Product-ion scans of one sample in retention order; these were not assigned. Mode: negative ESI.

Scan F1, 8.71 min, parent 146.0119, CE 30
128.0342(49); 102.0549(100)

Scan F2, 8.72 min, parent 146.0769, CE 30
128.0342(45); 102.0549(100)

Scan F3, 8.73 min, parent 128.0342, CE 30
128.0342(100); 82.0285(2); 77.8957(1); 53.9305(1)

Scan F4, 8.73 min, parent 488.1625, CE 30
146.0449(100); 128.0342(20); 102.0549(18)

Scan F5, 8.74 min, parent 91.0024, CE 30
77.7219(90); 76.8976(92); 74.1017(95); 52.3771(100)

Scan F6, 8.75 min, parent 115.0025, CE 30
115.0024(11); 71.0125(100)

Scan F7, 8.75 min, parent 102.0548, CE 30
102.0549(100); 87.6698(2); 79.4031(2); 50.2222(2)

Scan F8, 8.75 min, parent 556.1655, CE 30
214.0482(100); 140.0107(13); 78.9579(4)

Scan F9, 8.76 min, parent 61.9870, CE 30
61.9870(100)

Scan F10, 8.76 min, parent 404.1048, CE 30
61.9870(100)

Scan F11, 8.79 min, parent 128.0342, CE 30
128.0342(100); 104.2672(1); 91.1469(1); 82.0287(2); 78.0652(1); 57.5973(1)

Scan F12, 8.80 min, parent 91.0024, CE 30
84.7013(95); 66.5859(99); 65.5354(100); 62.0361(89)

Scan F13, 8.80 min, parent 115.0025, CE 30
115.0028(10); 71.0125(100)

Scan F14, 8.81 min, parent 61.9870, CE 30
61.9870(100)

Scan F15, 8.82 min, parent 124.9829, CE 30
61.9870(100)

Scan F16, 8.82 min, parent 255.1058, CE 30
61.9870(100)

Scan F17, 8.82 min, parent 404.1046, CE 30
61.9870(100)

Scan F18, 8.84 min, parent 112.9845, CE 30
76.9399(75); 70.4069(89); 68.9944(100); 57.1701(73)

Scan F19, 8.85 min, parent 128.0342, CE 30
128.0342(100); 120.1333(2); 82.0286(2); 78.0555(2); 52.9497(1)

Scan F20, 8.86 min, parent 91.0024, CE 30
87.1051(88); 67.7315(100); 51.4559(88)

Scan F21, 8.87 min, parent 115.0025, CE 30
115.0026(13); 71.0125(100)

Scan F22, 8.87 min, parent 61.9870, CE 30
61.9870(100)

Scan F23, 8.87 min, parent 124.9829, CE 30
78.3719(8); 61.9870(100); 54.5291(9); 52.0561(8)

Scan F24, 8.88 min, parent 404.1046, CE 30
61.9870(100)

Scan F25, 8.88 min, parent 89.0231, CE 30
89.0231(100); 84.2282(11)

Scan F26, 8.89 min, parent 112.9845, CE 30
110.2956(100); 53.9570(95)

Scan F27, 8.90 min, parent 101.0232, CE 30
89.9894(70); 73.0285(100); 59.0126(79)

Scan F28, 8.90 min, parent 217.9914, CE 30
133.0132(100); 115.0025(19)

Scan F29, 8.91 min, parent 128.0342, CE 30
128.0342(100); 76.9902(2); 64.0200(1)

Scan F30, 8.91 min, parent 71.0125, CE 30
71.0125(100); 63.0065(21); 62.4925(20); 52.7015(19)

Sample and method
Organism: Arabidopsis thaliana
MS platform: Thermo Q Exactive HF hybrid Orbitrap
Material: plant tissue
Method: HILIC amide, negative mode
Dataset: Arabidopsis Nit1 knockout metabolomics
Accession: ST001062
